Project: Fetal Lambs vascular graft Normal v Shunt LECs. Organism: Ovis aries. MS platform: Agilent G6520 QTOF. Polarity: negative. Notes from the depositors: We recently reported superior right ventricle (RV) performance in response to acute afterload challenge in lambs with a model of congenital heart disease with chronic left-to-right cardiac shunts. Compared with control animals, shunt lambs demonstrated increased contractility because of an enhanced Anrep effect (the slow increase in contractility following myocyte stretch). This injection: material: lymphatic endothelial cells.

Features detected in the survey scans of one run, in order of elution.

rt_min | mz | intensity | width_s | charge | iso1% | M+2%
8.32 | 165.000 | 1.2e3 | 29 | - | - | -
8.32 | 780.023 | 1.0e3 | 40 | - | - | -
8.34 | 420.864 | 1.0e3 | 23 | - | - | -
8.34 | 339.197 | 8.8e2 | 28 | - | - | -
8.34 | 295.231 | 8.3e2 | 21 | - | - | -
8.39 | 278.946 | 1.1e3 | 25 | - | - | -
8.39 | 434.875 | 8.1e2 | 10 | - | - | -
8.40 | 388.813 | 1.0e3 | 11 | - | - | -
8.40 | 396.840 | 8.0e2 | 25 | - | - | -
8.42 | 252.902 | 1.2e3 | 33 | - | - | -
8.42 | 230.985 | 1.1e3 | 16 | - | - | -
8.44 | 406.868 | 8.3e2 | 17 | - | - | -
8.44 | 297.240 | 8.1e2 | 15 | - | - | -
8.45 | 180.992 | 9.6e2 | 9 | - | - | -
8.45 | 402.971 | 8.4e2 | 15 | - | - | -
8.49 | 214.147 | 1.2e3 | 7 | - | - | -
8.50 | 330.978 | 9.1e2 | 14 | - | - | -
8.50 | 1008.028 | 8.6e2 | 62 | - | - | -
8.52 | 305.219 | 1.5e3 | 48 | - | - | -
8.52 | 243.970 | 9.9e2 | 7 | - | - | -
8.52 | 180.996 | 9.8e2 | 27 | - | - | -
8.52 | 194.986 | 9.3e2 | 40 | - | - | -
8.52 | 214.144 | 8.6e2 | 14 | - | - | -
8.52 | 402.977 | 8.1e2 | 12 | - | - | -
8.54 | 277.210 | 1.1e3 | 8 | - | - | -
8.55 | 284.267 | 1.6e3 | 72 | - | - | -
8.55 | 202.029 | 1.2e3 | 24 | - | - | -
8.55 | 291.197 | 1.2e3 | 30 | - | - | -
8.55 | 339.201 | 8.9e2 | 7 | - | - | -
8.55 | 420.865 | 8.6e2 | 11 | - | - | -
8.57 | 177.037 | 9.9e2 | 25 | - | - | -
8.59 | 230.983 | 1.2e3 | 14 | - | - | -
8.60 | 285.102 | 1.2e3 | 26 | - | - | -
8.60 | 414.824 | 8.2e2 | 19 | - | - | -
8.62 | 187.006 | 1.5e3 | 9 | - | - | -
8.64 | 412.832 | 8.9e2 | 6 | - | - | -
8.64 | 208.008 | 8.4e2 | 23 | - | - | -
8.65 | 436.861 | 1.0e3 | 40 | - | - | -
8.65 | 434.868 | 9.4e2 | 11 | - | - | -
8.69 | 201.112 | 1.4e3 | 68 | - | - | -
